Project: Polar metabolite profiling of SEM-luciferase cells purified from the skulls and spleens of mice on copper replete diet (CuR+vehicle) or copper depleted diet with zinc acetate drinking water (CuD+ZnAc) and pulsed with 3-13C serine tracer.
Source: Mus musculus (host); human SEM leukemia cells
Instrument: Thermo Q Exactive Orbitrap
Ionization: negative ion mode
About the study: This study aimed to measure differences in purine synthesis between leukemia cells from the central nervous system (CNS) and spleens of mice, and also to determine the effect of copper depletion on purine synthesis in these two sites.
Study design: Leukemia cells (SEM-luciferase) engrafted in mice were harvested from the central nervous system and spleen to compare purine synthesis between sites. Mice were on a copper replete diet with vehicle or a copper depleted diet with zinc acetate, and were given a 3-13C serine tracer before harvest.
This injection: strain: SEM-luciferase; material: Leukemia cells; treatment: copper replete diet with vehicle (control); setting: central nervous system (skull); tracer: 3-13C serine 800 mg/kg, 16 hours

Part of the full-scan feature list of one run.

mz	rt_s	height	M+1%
341.197	124	5.8e5	-
256.193	124	4.1e5	-
255.124	124	3.7e5	-
354.963	124	3.2e5	-
183.140	124	3.0e5	-
155.108	124	2.9e5	-
410.998	124	2.7e5	-
283.135	124	2.7e5	-
677.402	124	2.7e5	-
668.229	124	2.6e5	-
281.177	124	2.6e5	-
234.984	124	2.3e5	-
646.248	125	2.9e6	37
221.083	125	1.6e6	-
344.037	125	9.5e5	-
501.667	125	7.4e5	67
388.189	125	6.7e5	-
501.293	125	5.8e5	-
545.319	125	4.7e5	-
195.140	125	4.7e5	-
322.075	125	4.0e5	-
213.078	125	3.9e5	-
91.030	125	3.6e5	-
366.064	125	3.5e5	-
213.982	125	3.1e5	-
359.173	125	3.0e5	-
225.114	125	2.9e5	-
220.148	125	2.7e5	-
167.108	125	2.7e5	-
135.945	126	4.1e6	-
254.698	126	3.7e6	39
219.176	126	9.9e5	-
83.025	126	8.6e5	-
201.023	126	7.8e5	-
297.172	126	6.3e5	-
514.674	126	6.0e5	-
167.039	126	4.9e5	-
321.002	126	4.6e5	-
315.024	126	3.1e5	-
131.072	126	2.9e5	-
349.204	126	2.7e5	-
245.140	126	2.3e5	-
346.052	127	4.4e6	15
302.061	127	1.8e6	-
197.997	127	1.5e6	-
393.982	127	9.4e5	-
268.073	127	8.8e5	-
457.267	127	5.2e5	-
354.205	127	5.2e5	-
199.994	127	5.0e5	-
114.937	127	4.7e5	-
257.177	127	4.3e5	-
153.093	127	3.3e5	-
207.140	127	3.1e5	-
373.131	127	2.6e5	-
173.010	127	2.2e5	-
295.899	128	1.7e6	-
165.041	128	1.4e6	-
170.986	128	9.4e5	-
185.119	128	8.9e5	-
255.367	128	5.5e5	-
297.896	128	5.0e5	-
515.682	128	4.6e5	-
257.140	128	3.5e5	-
341.282	128	3.0e5	-
120.999	130	1.6e6	-
167.005	130	1.4e6	-
187.134	130	6.2e5	-
375.183	130	4.9e5	-
312.056	130	4.4e5	-
443.039	130	4.3e5	-
214.182	130	3.6e5	-
141.093	130	3.5e5	-
315.182	130	3.0e5	-
171.103	131	2.5e6	11
226.182	131	2.1e6	15
438.993	131	1.1e6	-
438.103	131	9.7e5	54
241.085	131	6.6e5	-
487.651	131	6.5e5	-
413.241	131	6.1e5	-
369.214	131	5.5e5	-
258.172	131	5.0e5	-
217.043	131	4.0e5	-
243.124	131	3.2e5	-
241.109	131	2.9e5	-
213.114	131	2.7e5	-
155.072	131	2.6e5	-
170.119	131	2.6e5	-
301.145	131	2.5e5	-
214.145	132	2.8e6	12
183.103	132	1.2e6	-
163.077	132	1.2e6	-
340.189	132	9.2e5	-
376.621	132	7.2e5	-
256.156	132	6.2e5	-
199.098	132	6.1e5	-
145.087	132	5.9e5	-
512.209	132	5.0e5	-
237.078	132	3.5e5	-
